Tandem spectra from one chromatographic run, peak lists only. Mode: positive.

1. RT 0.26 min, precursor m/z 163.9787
<mz_values>103.040 86.034 102.091 156.975 98.983 90.960 120.959 139.999 123.048 134.034</mz_values>
<intensity_values>100 83 78 66 48 46 39 37 36 26</intensity_values>

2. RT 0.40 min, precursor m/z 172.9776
<mz_values>84.959 136.954 118.940 128.950 167.975 102.971 131.983 133.017 105.937 130.965 98.983 104.971 119.953 116.966</mz_values>
<intensity_values>100 36 28 20 20 19 19 18 16 15 14 14 14 13</intensity_values>

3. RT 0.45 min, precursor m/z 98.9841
<mz_values>98.984 80.971 80.048</mz_values>
<intensity_values>100 20 11</intensity_values>

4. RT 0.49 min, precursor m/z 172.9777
<mz_values>84.960 146.963 118.941 136.954 120.979 128.951 122.020 102.972 145.991 131.971 148.950 114.973 115.977 108.957</mz_values>
<intensity_values>100 57 37 26 23 21 19 18 17 16 15 14 14 14</intensity_values>

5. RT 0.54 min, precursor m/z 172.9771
<mz_values>84.958 128.948 114.969 105.935 113.965 74.953 102.972 154.940 154.959 131.975 128.928 85.945 148.975 104.966</mz_values>
<intensity_values>100 50 33 29 28 25 25 25 24 22 20 19 17 16</intensity_values>

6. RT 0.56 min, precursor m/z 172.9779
<mz_values>84.960 120.978 113.963 90.947 118.938 155.126 125.987 121.035 119.948 81.052 83.073 105.935 128.950 106.942</mz_values>
<intensity_values>100 25 21 18 14 13 13 12 11 11 10 10 10 10</intensity_values>

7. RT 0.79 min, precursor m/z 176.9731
<mz_values>90.948 97.009 91.056 113.060 100.950 114.943 78.996 101.984 84.959 108.915 143.070 117.936 97.972 116.986</mz_values>
<intensity_values>100 43 20 19 17 14 13 13 12 11 11 10 10 10</intensity_values>

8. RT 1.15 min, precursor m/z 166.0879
<mz_values>84.961 102.971 130.063 120.080 117.074 90.946 118.942 74.954 91.056 162.010 81.045 78.032 148.037 103.054</mz_values>
<intensity_values>100 28 19 16 16 14 13 12 12 11 10 9 9 8</intensity_values>

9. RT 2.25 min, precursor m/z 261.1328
<mz_values>261.133 91.056 97.066 107.048 200.932 95.051 84.078 140.077 200.048 173.933 172.955 157.994 248.049 140.982</mz_values>
<intensity_values>100 21 20 20 17 16 15 14 14 13 12 12 12 11</intensity_values>

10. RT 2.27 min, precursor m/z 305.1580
<mz_values>305.159 84.080 86.095 110.071 81.069 83.048 184.078 84.044 119.088 93.071 111.047 121.085 123.042 139.117</mz_values>
<intensity_values>100 32 30 29 28 26 21 20 20 18 17 15 15 14</intensity_values>

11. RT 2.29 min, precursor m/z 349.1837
<mz_values>349.182 123.082 136.062 109.069 105.072 314.216 133.100 119.041 123.050 151.115 159.089 133.025 119.060 251.081</mz_values>
<intensity_values>100 23 21 18 15 15 15 13 13 13 13 12 12 11</intensity_values>

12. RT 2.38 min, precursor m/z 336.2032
<mz_values>97.066 105.044 79.054 125.066 145.106 147.106 181.102 111.080 160.043 119.081 106.070 137.048 130.073 85.094</mz_values>
<intensity_values>100 43 39 37 35 34 25 23 23 23 22 21 19 19</intensity_values>

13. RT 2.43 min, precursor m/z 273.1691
<mz_values>273.168 91.056 137.099 145.099 81.067 147.116 111.044 157.019 75.046 172.127 179.026 85.088 100.029 148.081</mz_values>
<intensity_values>100 37 23 22 18 16 16 16 15 15 15 14 14 13</intensity_values>

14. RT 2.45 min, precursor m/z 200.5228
<mz_values>81.068 123.117 134.071 95.083 85.051 101.059 193.146 166.104 95.050 139.053 81.047 193.120 163.069 192.105</mz_values>
<intensity_values>100 78 69 44 34 33 26 25 23 21 21 21 20 20</intensity_values>

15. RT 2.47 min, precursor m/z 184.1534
<mz_values>156.140 85.066 184.155 123.082 136.954 102.095 80.059 77.005 87.963 85.086 112.955 130.028 140.993 127.098</mz_values>
<intensity_values>100 48 38 24 18 12 11 11 10 9 9 9 9 9</intensity_values>

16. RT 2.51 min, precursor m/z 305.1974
<mz_values>123.057 101.061 83.052 147.062 119.087 80.049 123.079 81.031 137.102 141.071 95.085 143.085 234.141 213.130</mz_values>
<intensity_values>100 42 41 28 25 24 22 21 19 18 16 16 16 16</intensity_values>

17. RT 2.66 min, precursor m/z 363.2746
<mz_values>171.014 155.020 153.004 121.015 137.009 363.279 156.997 251.148 172.011 123.054 138.993 267.147 195.098 203.098</mz_values>
<intensity_values>100 36 25 20 17 11 10 10 9 9 8 8 8 8</intensity_values>

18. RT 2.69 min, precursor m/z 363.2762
<mz_values>171.015 155.020 153.005 156.999 172.013 118.998 137.011 93.071 75.025 121.014 119.089 91.055 139.022 145.104</mz_values>
<intensity_values>100 37 22 17 12 10 10 9 7 7 5 5 4 4</intensity_values>

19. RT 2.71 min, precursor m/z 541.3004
<mz_values>541.300 79.053 81.069 184.075 98.985 123.080 181.089 93.070 86.098 101.061 124.082 131.086 179.106 255.124</mz_values>
<intensity_values>100 12 11 10 9 9 9 9 8 8 8 7 6 6</intensity_values>

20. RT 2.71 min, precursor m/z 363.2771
<mz_values>171.015 155.020 137.009 153.003 172.018 121.015 157.002 81.070 173.010 119.000 75.025 154.003 267.145 84.084</mz_values>
<intensity_values>100 36 25 24 16 15 13 13 11 9 9 7 7 6</intensity_values>

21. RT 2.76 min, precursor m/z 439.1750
<mz_values>437.195 85.028 123.082 144.101 119.086 123.048 95.086 184.074 86.029 105.069 408.188</mz_values>
<intensity_values>100 18 8 4 3 3 3 3 3 2 2</intensity_values>

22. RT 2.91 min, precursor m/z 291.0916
<mz_values>105.045 108.996 95.048 121.064 81.069 79.055 93.072 91.055 103.057 81.035 210.931 234.021 169.916 171.016</mz_values>
<intensity_values>100 48 43 25 22 20 17 14 13 11 11 11 9 9</intensity_values>

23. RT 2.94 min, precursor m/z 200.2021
<mz_values>200.204 141.072 105.072 130.124 144.137 168.097 132.963 86.058 124.962 165.067 90.941</mz_values>
<intensity_values>100 17 9 8 8 7 7 5 5 5 4</intensity_values>

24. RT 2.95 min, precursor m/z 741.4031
<mz_values>184.074 741.402 86.097 737.501 125.000 129.057 738.505 101.061 185.080 669.348 111.044 739.513 523.297 83.049</mz_values>
<intensity_values>100 69 26 11 11 7 7 6 5 4 4 4 3 3</intensity_values>

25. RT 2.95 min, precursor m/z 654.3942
<mz_values>184.074 86.097 125.000 185.075 81.034 104.107 87.102 79.054 93.071 117.070 496.337 98.985</mz_values>
<intensity_values>100 31 30 10 4 4 3 3 3 2 2 2</intensity_values>

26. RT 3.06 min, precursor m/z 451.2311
<mz_values>451.232 123.058 85.029 207.133 119.090 124.996 184.076 101.063 105.043 109.103 124.043 233.040 122.065 205.908</mz_values>
<intensity_values>100 16 4 3 3 3 3 3 2 2 2 2 2 2</intensity_values>

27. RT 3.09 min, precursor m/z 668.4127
<mz_values>184.074 86.096 125.000 185.076 98.984 618.374 87.099 104.108</mz_values>
<intensity_values>100 28 22 8 4 3 3 2</intensity_values>

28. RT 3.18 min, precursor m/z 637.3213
<mz_values>637.322 184.074 125.000 86.097 185.078 81.034 463.337 129.056 98.984 341.307 143.011 111.042 635.438 104.106</mz_values>
<intensity_values>100 71 23 19 5 5 3 3 2 2 2 2 2 1</intensity_values>

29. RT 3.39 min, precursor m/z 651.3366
<mz_values>184.075 651.335 86.097 125.000 185.076 81.034 104.108 463.348 649.447</mz_values>
<intensity_values>100 40 28 22 7 3 3 2 2</intensity_values>

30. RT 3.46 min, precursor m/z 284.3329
<mz_values>284.333 282.284 79.055 86.063 265.254 159.985 117.957 183.110 76.934 144.057 239.008 191.173 194.867 266.957</mz_values>
<intensity_values>100 18 12 10 10 9 8 8 7 7 6 6 6 5</intensity_values>

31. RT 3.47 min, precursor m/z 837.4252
<mz_values>184.074 837.425 86.097 125.001 185.078 95.086 111.044 79.056</mz_values>
<intensity_values>100 57 20 16 9 6 4 2</intensity_values>

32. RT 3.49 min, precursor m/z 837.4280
<mz_values>184.075 837.424 86.097 125.001 185.077 81.070 111.045 95.086 93.071 101.061</mz_values>
<intensity_values>100 34 23 19 8 3 3 2 2 2</intensity_values>

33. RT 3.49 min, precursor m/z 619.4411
<mz_values>184.075 619.441 86.096 125.001 98.986 81.070 185.077 104.106 95.086 85.102 143.011 79.058 481.357 111.045</mz_values>
<intensity_values>100 88 42 32 10 6 5 5 5 4 4 3 3 3</intensity_values>

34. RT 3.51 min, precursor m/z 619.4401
<mz_values>184.075 619.440 86.096 125.000 81.034 83.050 98.985 477.359 104.107 79.052 116.993 185.076 87.101 133.083</mz_values>
<intensity_values>100 77 30 30 5 4 4 4 4 4 3 3 2 2</intensity_values>

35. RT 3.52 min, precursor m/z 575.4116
<mz_values>575.415 184.075 125.000 86.099 79.052 270.315 294.327 439.334 161.101 133.105 185.087 95.051 81.071 211.144</mz_values>
<intensity_values>100 36 9 6 3 3 2 2 2 2 2 2 2 2</intensity_values>

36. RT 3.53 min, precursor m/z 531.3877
<mz_values>531.388 349.182 107.088 79.055 93.071 91.054 83.085 387.287 389.307 105.072 121.102 105.050 81.071 136.040</mz_values>
<intensity_values>100 5 5 5 4 4 4 4 4 3 3 3 3 3</intensity_values>

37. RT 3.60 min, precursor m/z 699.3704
<mz_values>184.075 86.096 125.000 439.343 99.044 440.353 93.069 185.077 341.307 104.107 83.085 81.073 95.087 79.054</mz_values>
<intensity_values>100 26 21 16 6 6 4 4 4 4 3 3 3 3</intensity_values>

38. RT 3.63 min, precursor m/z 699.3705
<mz_values>184.074 125.000 86.096 439.343 185.078 440.349 104.108 95.084 186.077 109.102 99.045 85.103 87.100 98.984</mz_values>
<intensity_values>100 23 23 14 8 6 5 4 3 3 3 3 3 3</intensity_values>

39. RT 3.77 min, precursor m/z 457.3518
<mz_values>457.349 85.029 175.021 184.074 86.095 79.057 81.070 124.999 319.267 239.005 173.143 250.139 123.055 183.035</mz_values>
<intensity_values>100 33 9 9 5 5 4 4 4 3 3 3 3 3</intensity_values>

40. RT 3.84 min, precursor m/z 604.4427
<mz_values>184.076 604.443 125.000 86.096 81.070 101.059 342.301 341.306 161.130 81.035 185.076 97.065 163.035 105.067</mz_values>
<intensity_values>100 32 31 24 10 9 8 7 5 5 5 5 5 4</intensity_values>

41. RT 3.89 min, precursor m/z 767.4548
<mz_values>767.458 184.075 86.097 125.000 101.061 185.079 105.070 93.069 95.086 119.088 129.055 111.044 627.537 81.070</mz_values>
<intensity_values>100 62 20 8 6 6 5 5 5 4 4 4 4 4</intensity_values>

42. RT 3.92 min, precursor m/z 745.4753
<mz_values>184.075 86.097 125.001 101.059 111.044 129.056 83.049 185.079 201.113 81.070 95.086 104.106 147.066 109.102</mz_values>
<intensity_values>100 25 22 17 12 9 7 6 5 4 3 3 3 3</intensity_values>

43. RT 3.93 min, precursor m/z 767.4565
<mz_values>767.456 184.074 125.001 86.097 101.060 695.401 91.053 185.076 93.070 79.053 111.045 129.058 641.321 627.531</mz_values>
<intensity_values>100 54 14 13 11 6 6 5 5 5 4 4 4 3</intensity_values>

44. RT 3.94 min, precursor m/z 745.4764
<mz_values>184.074 86.097 125.001 101.058 111.044 129.055 185.076 109.104 201.113 81.069 83.049 104.108 91.055 98.984</mz_values>
<intensity_values>100 33 24 13 10 10 8 6 5 5 5 5 3 3</intensity_values>

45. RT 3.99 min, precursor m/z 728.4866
<mz_values>184.075 86.097 125.001 98.984 185.076 81.070 97.065 119.088</mz_values>
<intensity_values>100 18 17 3 3 3 3 2</intensity_values>

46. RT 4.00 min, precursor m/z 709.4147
<mz_values>709.413 184.074 86.097 125.001 185.078 101.061 81.070 81.032 95.086 111.043 583.277 129.069 129.056 136.076</mz_values>
<intensity_values>100 86 31 21 9 9 6 6 6 4 4 4 4 4</intensity_values>

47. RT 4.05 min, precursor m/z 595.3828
<mz_values>595.383 184.075 125.001 86.097 185.076 470.244 81.069 469.238 515.403 98.986 127.065 149.136 593.239 184.981</mz_values>
<intensity_values>100 23 9 8 4 3 3 3 2 2 2 2 2 2</intensity_values>

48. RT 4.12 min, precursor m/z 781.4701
<mz_values>781.472 184.074 86.097 125.001 251.047 129.056 111.045 101.061 655.328 185.078 83.050 341.265</mz_values>
<intensity_values>100 87 16 13 6 6 6 6 4 3 2 2</intensity_values>

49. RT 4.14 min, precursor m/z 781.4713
<mz_values>781.470 184.074 86.097 125.001 111.045 101.059 251.048 129.055 91.055 185.078 655.329 83.050 201.113 709.414</mz_values>
<intensity_values>100 96 22 19 7 6 4 4 4 4 4 2 2 2</intensity_values>

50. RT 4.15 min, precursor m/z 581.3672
<mz_values>184.075 86.096 581.362 124.999 95.086 98.984 85.029 91.054 109.103 93.070 455.238 155.011 439.344 129.095</mz_values>
<intensity_values>100 60 42 31 7 5 5 4 4 4 4 4 4 3</intensity_values>

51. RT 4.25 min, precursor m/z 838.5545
<mz_values>184.074 86.097 125.001 185.076 104.107</mz_values>
<intensity_values>100 18 14 6 2</intensity_values>

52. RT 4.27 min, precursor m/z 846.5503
<mz_values>184.074 86.097 125.000 185.078</mz_values>
<intensity_values>100 19 11 5</intensity_values>

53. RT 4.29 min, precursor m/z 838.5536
<mz_values>184.074 86.097 125.000 185.078</mz_values>
<intensity_values>100 21 18 6</intensity_values>

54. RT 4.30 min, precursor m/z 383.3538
<mz_values>81.069 109.104 184.074 82.077 230.951 360.196 133.101 125.001 171.009 186.219 83.082 380.430 156.056 98.981</mz_values>
<intensity_values>100 64 48 39 34 34 33 32 30 29 28 28 27 26</intensity_values>

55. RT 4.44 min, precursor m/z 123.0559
<mz_values>80.049 123.057 96.044 78.032 79.041 81.057 106.030 106.067 80.924 83.067</mz_values>
<intensity_values>100 70 18 17 9 5 5 4 4 2</intensity_values>

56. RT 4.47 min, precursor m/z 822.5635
<mz_values>184.074 86.097 125.001 185.077</mz_values>
<intensity_values>100 20 16 7</intensity_values>

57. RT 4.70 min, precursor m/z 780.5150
<mz_values>184.074 86.096 125.000 185.079 95.085 81.070 93.070 91.054 104.107 79.053</mz_values>
<intensity_values>100 22 18 4 4 3 3 2 2 2</intensity_values>

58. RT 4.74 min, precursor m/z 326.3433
<mz_values>284.298 324.333 83.062 88.074 89.078 134.065 124.094 130.126 298.157 116.951 285.301 118.949 257.153 80.062</mz_values>
<intensity_values>100 35 19 19 18 17 16 13 12 12 12 11 10 8</intensity_values>

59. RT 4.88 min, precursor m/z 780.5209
<mz_values>184.074 86.097 125.000 81.070 185.078 91.054 79.053 105.069</mz_values>
<intensity_values>100 21 17 5 5 3 3 2</intensity_values>

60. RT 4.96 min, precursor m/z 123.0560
<mz_values>80.050 123.057 78.033 83.062 96.043 106.029 80.929 79.042</mz_values>
<intensity_values>100 91 17 14 14 8 7 7</intensity_values>

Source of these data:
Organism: Mus musculus
Instrument: maXis
This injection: material: heart tissue; health: chronic Trypanosoma cruzi infection (Chagas disease)
Dataset: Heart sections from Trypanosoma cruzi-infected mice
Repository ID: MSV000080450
